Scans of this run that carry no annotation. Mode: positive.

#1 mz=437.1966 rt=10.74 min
108.097 482
157.144 482
177.140 460
184.906 437
216.950 460
252.905 621
301.018 574
303.246 460
320.898 999
357.193 425
359.321 563
361.368 506
371.200 460
377.388 529
382.212 712
407.159 494
419.380 437
434.339 701

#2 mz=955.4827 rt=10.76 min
158.968 602
165.086 469
226.949 968
303.087 540
366.894 469
441.297 571
446.901 510
472.518 469
480.519 561
522.598 999
522.632 540
534.581 551
538.600 500
649.117 479
770.945 479
951.658 510
952.630 510
953.690 489

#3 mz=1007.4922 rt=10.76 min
130.992 106
158.965 164
226.951 362
265.970 119
362.923 164
371.168 104
441.294 104
457.841 108
468.896 119
523.606 166
550.931 104
566.888 117
583.879 102
634.892 148
739.926 106
939.596 999
940.598 475
941.612 183

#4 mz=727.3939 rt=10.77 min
165.084 628
173.144 495
197.980 428
247.217 438
252.877 961
303.108 399
314.796 580
357.431 419
386.179 438
452.276 533
524.832 419
566.911 428
589.344 447
647.349 438
657.358 704
672.425 542
685.438 999
723.520 457

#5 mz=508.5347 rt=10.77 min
131.055 159
226.951 298
271.326 163
276.169 159
277.076 167
358.417 163
379.142 195
393.202 170
438.248 174
441.299 999
442.300 312
443.305 234
469.333 234
487.277 159
489.803 159
500.321 167
506.350 223
506.565 294

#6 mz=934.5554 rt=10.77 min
143.066 245
165.186 259
226.947 634
294.938 370
358.007 259
388.843 245
441.294 389
471.231 346
479.229 245
480.557 255
513.298 283
522.596 999
527.297 697
566.897 380
830.777 255
864.773 288
931.556 360
932.575 255

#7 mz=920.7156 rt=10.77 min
226.952 514
257.099 103
267.974 113
315.162 113
353.350 103
431.927 107
441.298 999
442.301 184
443.303 152
471.247 101
502.503 163
527.297 231
528.305 175
651.877 171
695.376 105
719.870 190
749.423 285
825.812 135

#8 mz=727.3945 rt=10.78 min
130.161 231
151.125 245
173.135 245
226.951 999
259.135 259
287.175 236
294.934 386
309.973 245
320.856 353
423.208 273
441.308 316
525.825 287
657.353 264
660.800 391
685.428 584
686.432 278
703.111 236
723.448 273

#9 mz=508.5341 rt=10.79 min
147.063 126
226.958 95
256.257 122
287.151 105
323.143 93
371.163 270
393.205 85
417.232 89
439.152 101
441.296 999
442.299 318
471.108 120
471.920 97
475.814 93
487.768 89
494.816 85
497.862 85
505.303 113

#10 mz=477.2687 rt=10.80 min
133.095 297
162.146 291
166.095 392
235.106 274
256.263 999
257.105 280
257.265 339
257.303 262
284.293 357
284.343 262
394.923 262
447.312 309
459.284 345
467.298 285
474.338 321
475.133 268
475.267 458
475.404 333

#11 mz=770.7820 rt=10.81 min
132.994 185
158.966 227
226.950 999
351.175 154
354.194 135
362.927 573
430.916 309
431.922 140
498.897 457
499.903 143
541.841 143
555.028 152
566.884 250
634.877 267
710.830 171
741.266 152
753.446 143
767.664 138

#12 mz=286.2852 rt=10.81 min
150.124 592
174.014 580
203.037 506
216.921 530
217.106 654
218.919 456
243.876 506
245.881 999
257.252 432
267.172 715
269.300 567
284.232 469
284.300 481
284.328 950

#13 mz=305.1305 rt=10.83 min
111.126 999
121.024 735
238.904 641
303.038 980
303.116 791

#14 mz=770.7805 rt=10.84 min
158.964 445
176.971 94
201.975 96
225.982 107
226.951 999
266.977 98
295.137 96
295.198 96
320.868 98
362.921 100
430.912 453
431.912 102
442.297 169
457.010 98
498.900 391
566.884 150
642.183 109
701.388 100

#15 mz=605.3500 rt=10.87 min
129.993 479
130.161 421
158.962 363
185.113 388
197.977 421
265.960 776
298.933 487
301.136 388
341.073 371
363.142 388
401.939 999
430.916 421
442.310 537
468.848 380
472.911 545
493.278 809
516.960 421
603.337 553

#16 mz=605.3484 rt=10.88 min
145.108 489
151.148 509
158.965 999
184.893 609
197.082 489
225.081 889
258.892 470
282.317 509
295.315 489
378.208 489
472.907 509
493.276 549
520.295 509
535.331 479
573.844 539
591.350 459
603.342 649
603.411 919

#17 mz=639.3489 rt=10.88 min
135.000 533
157.121 622
209.122 533
214.156 632
227.958 999
243.174 666
255.261 533
283.265 888
284.262 588
301.212 622
311.300 610
363.937 544
441.294 733
475.923 555
593.422 533
607.862 533
607.896 666
636.584 622

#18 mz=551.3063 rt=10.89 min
130.157 571
136.115 396
226.953 350
243.131 344
243.941 292
254.147 318
258.164 337
270.317 512
282.949 337
311.345 305
350.140 299
381.038 357
442.302 402
481.259 415
482.269 999
485.350 435
548.469 331
549.336 811

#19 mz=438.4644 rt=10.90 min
113.128 512
129.986 500
226.949 500
237.149 627
242.191 922
243.287 999
258.773 653
271.309 512
305.144 512
315.166 512
317.154 589
324.363 551
331.183 884
363.194 576
364.180 640
371.153 563
400.132 486
435.340 525

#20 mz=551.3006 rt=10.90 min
136.112 363
171.063 363
188.108 454
215.135 363
237.008 380
259.128 446
265.957 619
270.323 405
340.345 875
417.740 413
441.293 429
481.257 999
482.268 661
483.759 380
503.262 380
521.802 413
543.380 471
549.319 570

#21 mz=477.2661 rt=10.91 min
158.967 233
208.136 259
210.095 233
226.950 409
228.239 295
242.291 238
254.152 300
256.263 999
256.297 595
257.264 440
285.296 243
292.296 259
354.382 280
437.244 233
474.359 445
474.463 719
475.357 305
475.461 792

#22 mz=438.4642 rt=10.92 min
184.893 408
195.115 333
197.152 371
214.248 583
232.990 401
242.285 454
265.967 356
290.926 341
297.280 378
300.964 621
315.154 999
371.162 477
375.696 371
378.350 341
380.416 401
396.970 348
436.171 333
438.458 734

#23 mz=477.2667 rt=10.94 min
118.094 320
140.096 353
141.024 379
228.229 496
256.260 999
270.982 607
302.978 261
326.215 340
337.146 261
339.978 287
340.356 261
433.324 353
460.320 287
474.315 274
474.470 509
475.095 268
475.304 327
475.472 529

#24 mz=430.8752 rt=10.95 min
90.974 70
149.023 110
158.964 65
186.863 100
226.952 999
227.949 67
231.084 63
252.873 67
275.161 76
294.941 155
307.198 70
311.294 115
320.861 95
371.163 67
415.266 83
429.162 109
429.242 76
429.319 262

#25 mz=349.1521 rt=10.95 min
151.050 455
160.130 339
172.999 348
279.914 339
292.235 383
318.162 446
332.125 392
337.086 330
346.311 312
347.130 999
347.166 339
347.208 276
347.306 392

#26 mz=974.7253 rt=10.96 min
158.966 284
226.953 999
238.127 100
294.943 119
362.929 334
430.914 391
441.298 137
494.567 295
508.597 109
702.861 341
770.853 124
828.711 128
838.841 267
843.770 106
877.279 104
904.540 106
926.988 100
970.625 119

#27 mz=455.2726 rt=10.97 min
141.166 152
180.991 131
229.065 131
252.884 142
273.049 131
315.163 139
322.232 144
327.151 122
330.180 133
386.269 122
413.268 171
434.449 120
444.414 142
444.938 161
452.483 999
452.555 120
453.229 182
453.486 621

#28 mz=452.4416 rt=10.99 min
189.092 699
211.083 883
228.232 783
246.047 832
284.300 999
284.333 616
306.181 666
315.156 633
341.897 800
352.322 749
371.167 883
391.271 633
393.202 733
410.227 666
430.985 800
449.272 766
450.205 816
450.327 749

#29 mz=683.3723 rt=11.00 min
163.014 567
177.196 629
216.134 580
220.929 592
226.949 999
243.944 543
269.248 617
313.984 543
329.267 530
455.310 728
476.930 617
519.351 530
527.048 555
618.585 617
645.356 617
680.959 617
681.416 777
681.462 555

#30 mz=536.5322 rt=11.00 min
108.085 522
165.129 568
255.080 534
257.095 545
265.960 681
271.329 522
284.297 795
332.916 693
363.801 579
370.278 545
455.316 556
469.908 579
476.300 556
481.255 772
489.820 704
520.592 795
533.353 556
533.578 999

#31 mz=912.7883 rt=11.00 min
226.952 129
438.497 125
441.289 62
455.315 64
456.313 50
479.334 54
481.550 89
494.565 999
495.569 277
496.574 108
511.239 63
522.581 94
537.217 59
631.246 66
632.257 83
777.817 50
909.563 88
910.545 82

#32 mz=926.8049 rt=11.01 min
158.967 47
226.951 86
294.954 44
362.926 51
430.913 59
438.505 50
441.316 52
493.520 44
494.565 999
494.672 44
495.568 500
496.571 104
498.888 44
522.606 64
592.831 44
719.872 44
720.862 47
859.550 44

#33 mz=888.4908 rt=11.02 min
226.952 311
430.914 98
455.312 999
456.317 436
515.240 109
531.233 125
532.240 131
536.235 95
549.250 97
559.241 111
591.256 388
592.266 203
593.266 85
608.261 108
609.268 455
610.273 135
776.538 99
885.578 87

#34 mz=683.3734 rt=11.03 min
158.967 366
226.952 999
243.941 557
257.121 320
284.268 343
294.938 328
362.921 335
371.189 328
403.198 328
410.854 335
434.282 320
494.576 351
495.577 320
550.411 397
613.346 549
615.454 542
618.585 404
681.711 320

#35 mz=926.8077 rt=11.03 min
158.967 45
226.949 143
244.977 31
388.206 33
404.913 37
430.909 45
494.565 999
495.567 413
496.566 40
509.586 31
523.622 32
787.822 39
859.514 33
923.006 37

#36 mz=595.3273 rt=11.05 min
139.076 380
140.075 460
144.086 563
184.885 396
216.102 404
226.949 999
252.877 642
321.870 396
372.909 380
415.384 380
417.325 468
456.836 523
459.877 412
521.016 460
525.286 896
562.394 484
563.347 444
593.401 420

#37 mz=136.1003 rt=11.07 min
56.060 84
80.945 122
103.054 109
106.064 187
107.073 243
113.031 115
113.115 109
115.840 84
118.070 92
120.081 216
121.088 999
121.117 99
122.090 166
134.094 105

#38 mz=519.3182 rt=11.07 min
97.103 389
263.077 357
270.274 404
270.316 634
339.252 381
371.159 381
379.908 404
381.461 420
407.242 492
408.234 412
417.260 420
441.301 500
455.312 999
473.049 397
485.297 420
517.321 579
517.371 896
517.493 579

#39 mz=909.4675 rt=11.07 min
226.951 451
362.922 153
431.946 76
436.869 86
480.543 145
494.564 999
495.562 509
498.904 90
537.222 103
555.255 120
556.237 96
565.957 86
572.233 95
581.217 129
587.262 90
614.247 90
631.257 95
634.877 82

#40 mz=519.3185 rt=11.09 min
178.111 236
226.949 296
270.315 999
271.324 266
377.214 296
385.229 251
407.235 256
441.293 658
443.277 251
455.311 964
478.308 286
486.794 266
488.358 362
516.301 401
516.503 467
517.209 251
517.306 607
517.368 893

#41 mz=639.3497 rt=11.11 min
158.964 433
171.060 375
197.972 375
226.950 574
231.063 466
283.259 999
288.936 516
371.159 583
482.339 391
548.644 408
554.292 391
568.840 375
569.322 641
570.311 491
571.463 375
587.427 383
592.821 375
634.868 416

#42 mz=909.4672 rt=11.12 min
226.951 434
362.926 222
430.912 161
455.306 160
480.554 120
494.565 999
495.570 284
498.905 123
537.222 239
555.233 132
556.234 125
572.248 110
581.214 187
613.245 133
631.254 154
632.257 120
634.877 123
770.856 112

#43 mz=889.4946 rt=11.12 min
158.964 270
226.955 221
455.315 999
456.315 621
531.238 228
549.248 146
559.231 278
560.241 148
591.262 886
592.262 504
593.270 280
608.257 176
609.272 324
610.265 146
611.273 133
869.547 152
887.568 988
887.643 261

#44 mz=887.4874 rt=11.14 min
226.951 213
455.311 781
456.319 212
494.562 135
521.261 103
531.237 284
532.236 277
549.250 185
559.233 308
560.232 206
590.245 106
591.261 999
592.261 641
593.265 104
608.267 153
609.266 434
610.264 141
869.543 138

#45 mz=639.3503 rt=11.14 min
110.101 485
142.061 485
147.080 514
179.973 523
198.089 523
209.116 438
226.947 657
283.263 999
362.942 504
430.943 485
437.860 457
523.295 457
553.292 847
554.312 476
569.312 657
591.317 495
637.346 542
639.341 438

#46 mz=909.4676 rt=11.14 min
226.949 208
362.926 142
363.934 82
430.907 55
455.319 54
494.566 999
495.567 218
498.901 55
522.203 57
537.227 115
555.241 63
556.239 65
566.892 82
582.210 127
613.237 74
631.258 144
634.876 59
702.864 79

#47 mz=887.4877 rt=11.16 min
226.954 336
455.314 657
456.311 127
494.571 135
495.569 153
515.238 128
531.245 264
532.242 125
549.241 260
550.254 226
559.234 444
560.238 166
591.261 999
592.266 310
593.264 154
608.257 157
609.268 526
610.274 309

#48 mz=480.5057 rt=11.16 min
114.094 156
133.105 186
141.159 143
171.006 166
208.950 183
214.159 163
240.267 149
257.265 149
257.930 173
286.313 156
312.090 246
403.257 146
441.298 999
442.294 349
477.277 212
477.334 173
478.311 189
478.779 149

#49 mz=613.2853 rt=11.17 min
122.098 431
223.121 421
252.874 441
261.123 431
283.275 441
313.213 441
345.269 460
405.842 431
447.263 431
447.905 549
502.306 774
525.279 460
610.319 470
610.398 480
611.343 999
611.417 490
611.503 480
611.627 450

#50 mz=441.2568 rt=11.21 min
226.965 33
242.294 33
253.123 35
291.901 30
298.740 35
315.150 46
324.227 34
371.158 41
372.191 39
411.226 30
426.378 32
438.236 129
438.503 999
439.234 102
439.357 32
439.505 783

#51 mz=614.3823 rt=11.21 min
135.002 358
150.129 358
158.969 335
182.208 473
243.948 381
284.272 335
303.138 358
311.296 366
390.194 709
497.901 351
502.309 999
504.320 351
505.402 358
511.590 366
549.335 412
575.470 358
612.422 778
612.458 458

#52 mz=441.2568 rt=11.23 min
172.984 49
193.089 42
201.038 51
242.300 51
265.961 47
302.173 44
315.167 66
316.163 44
357.141 45
371.161 42
373.163 54
375.130 57
375.242 45
438.235 142
438.503 999
439.233 105
439.338 48
439.508 957

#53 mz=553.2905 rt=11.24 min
110.103 55
122.098 55
199.093 53
227.130 65
228.241 69
296.338 54
340.352 88
441.213 198
465.523 54
481.260 93
495.249 70
496.128 57
497.277 999
498.281 479
499.289 165
550.626 310
551.354 743
551.626 350

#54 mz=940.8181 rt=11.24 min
226.953 529
265.964 121
280.094 111
362.926 175
364.937 80
430.900 80
460.240 88
494.562 999
495.567 263
498.912 93
508.574 95
522.597 547
523.599 286
560.871 81
566.886 141
634.851 125
770.862 106
846.356 85

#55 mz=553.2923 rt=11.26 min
127.119 42
171.061 43
171.089 52
216.931 44
226.961 87
247.207 41
284.065 47
291.128 45
441.219 117
465.533 43
466.278 50
483.275 43
497.279 999
498.285 484
499.281 96
550.629 323
551.354 581
551.634 199

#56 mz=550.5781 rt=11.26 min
127.034 80
130.166 87
144.998 82
226.953 90
310.311 92
353.133 90
362.933 82
441.213 125
475.296 125
481.265 102
482.273 139
492.563 82
497.281 999
498.286 564
508.549 82
547.369 112
548.307 84
548.417 95

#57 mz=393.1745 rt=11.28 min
120.083 389
127.135 353
134.097 676
134.114 301
135.099 331
158.965 727
226.952 610
277.102 323
302.076 301
308.263 331
322.245 999
327.234 456
330.167 316
373.244 353
390.217 375
391.188 382
391.313 301
391.359 404

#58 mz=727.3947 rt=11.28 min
174.106 361
180.031 428
221.119 338
362.914 338
386.230 346
405.837 346
462.001 436
521.822 428
601.326 406
657.019 338
677.911 330
685.440 999
686.173 376
686.436 361
706.472 330
723.466 353
724.499 488
725.567 593

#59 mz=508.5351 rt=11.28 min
142.066 511
158.965 488
216.925 599
223.129 488
229.165 699
243.948 521
256.273 511
266.279 610
339.983 588
372.983 511
437.238 655
437.873 511
441.301 999
442.348 566
452.107 577
469.338 677
470.328 500
497.326 588

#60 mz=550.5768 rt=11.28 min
129.990 173
131.162 198
189.048 163
226.955 350
340.362 177
397.233 180
441.220 260
463.268 163
465.249 239
480.427 194
481.260 662
482.276 205
497.279 999
498.282 368
545.945 173
547.596 167
548.337 177
548.380 225

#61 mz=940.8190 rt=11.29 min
158.963 70
177.085 55
226.953 179
261.080 60
294.951 55
300.967 55
328.192 61
362.929 109
430.914 58
441.304 84
494.566 999
495.568 361
496.578 109
508.590 90
522.597 379
523.599 86
634.879 85
770.853 60

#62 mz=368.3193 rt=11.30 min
101.060 67
179.100 86
187.055 107
207.126 94
232.271 67
268.296 103
282.316 999
283.318 153
299.102 71
300.964 103
308.332 215
312.317 93
324.323 67
326.342 678
327.345 307
330.271 69
344.872 81
366.268 69

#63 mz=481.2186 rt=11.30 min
209.081 106
226.959 130
229.234 126
235.842 121
242.929 126
243.947 111
247.205 130
273.862 118
298.163 130
315.148 109
340.232 126
359.129 111
395.086 118
439.143 118
441.297 999
443.315 109
478.788 121
479.332 174

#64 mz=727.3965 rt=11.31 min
209.032 217
226.950 376
252.879 314
274.145 243
278.920 283
280.181 212
285.993 234
294.942 239
317.094 208
353.252 261
398.824 243
430.915 248
438.510 212
521.873 217
579.395 208
685.433 999
686.436 654
690.986 239

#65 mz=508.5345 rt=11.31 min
129.991 388
158.967 366
172.069 366
172.124 402
232.129 366
270.310 474
288.927 611
305.989 395
331.172 374
332.172 374
373.213 395
437.235 589
441.304 675
442.302 740
453.774 618
469.326 999
470.342 395
506.284 503

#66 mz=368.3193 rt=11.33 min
110.852 66
158.964 85
162.998 70
172.113 99
181.125 66
252.879 74
268.302 64
282.315 999
283.318 137
284.321 66
298.304 67
299.325 75
301.084 72
303.120 75
308.329 149
326.342 830
327.345 78
365.370 70

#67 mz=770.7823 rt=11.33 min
158.962 235
226.949 999
227.958 184
243.938 111
252.879 122
265.962 133
287.185 111
294.937 113
362.925 189
430.914 300
441.300 166
498.900 364
563.107 124
566.886 282
593.839 122
634.887 269
702.867 115
768.508 149

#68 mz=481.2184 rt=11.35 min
137.093 88
147.060 114
219.175 86
226.951 151
256.263 127
271.325 103
343.126 86
371.158 179
380.447 86
413.270 151
439.284 97
441.294 999
442.296 183
446.285 183
449.241 95
478.504 90
479.261 103
479.362 153

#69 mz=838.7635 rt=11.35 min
158.964 317
217.981 114
226.953 999
252.875 100
265.965 112
291.196 145
362.921 183
430.909 694
440.967 114
473.226 104
498.902 195
566.881 380
634.868 132
634.912 110
657.435 110
702.867 285
771.475 177
772.484 102

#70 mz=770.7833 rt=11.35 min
158.963 338
218.928 122
223.010 109
223.161 107
226.951 999
227.949 134
362.926 229
391.271 127
430.916 118
480.343 111
495.550 162
498.900 445
537.915 174
566.885 371
569.484 125
634.868 271
702.907 136
741.461 147

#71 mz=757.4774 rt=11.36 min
129.986 213
158.965 493
216.933 205
226.951 652
228.953 213
259.141 251
265.263 201
291.242 196
353.187 192
379.911 209
496.317 192
589.424 188
622.851 196
623.104 205
690.953 205
693.409 192
755.449 999
757.467 276

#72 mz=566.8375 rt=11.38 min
158.964 339
226.952 999
232.065 90
265.952 97
268.297 88
271.329 92
282.313 199
294.944 206
362.924 425
362.996 101
363.922 144
430.913 641
435.004 101
454.414 94
492.552 94
520.585 107
563.319 103
564.608 242

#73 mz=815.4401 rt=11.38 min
105.069 635
150.126 607
158.965 769
206.800 688
211.065 810
226.950 999
227.952 635
260.864 702
268.964 716
270.857 688
279.099 823
339.938 594
388.848 635
417.276 635
430.910 851
494.566 756
585.457 648
595.197 648

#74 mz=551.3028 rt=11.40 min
109.080 767
122.103 869
134.998 782
162.053 724
212.241 826
298.311 854
298.346 927
481.267 927
482.260 854
485.302 709
492.328 739
519.402 753
532.003 680
548.345 869
548.611 709
549.336 709
549.373 999
549.546 753

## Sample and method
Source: Cyanobacteria
Mass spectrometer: maXis
Preparation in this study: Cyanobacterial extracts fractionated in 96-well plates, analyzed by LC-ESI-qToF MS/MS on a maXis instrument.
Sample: method: LC-ESI-qToF MS/MS, maXis
Data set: Cyanobacteria
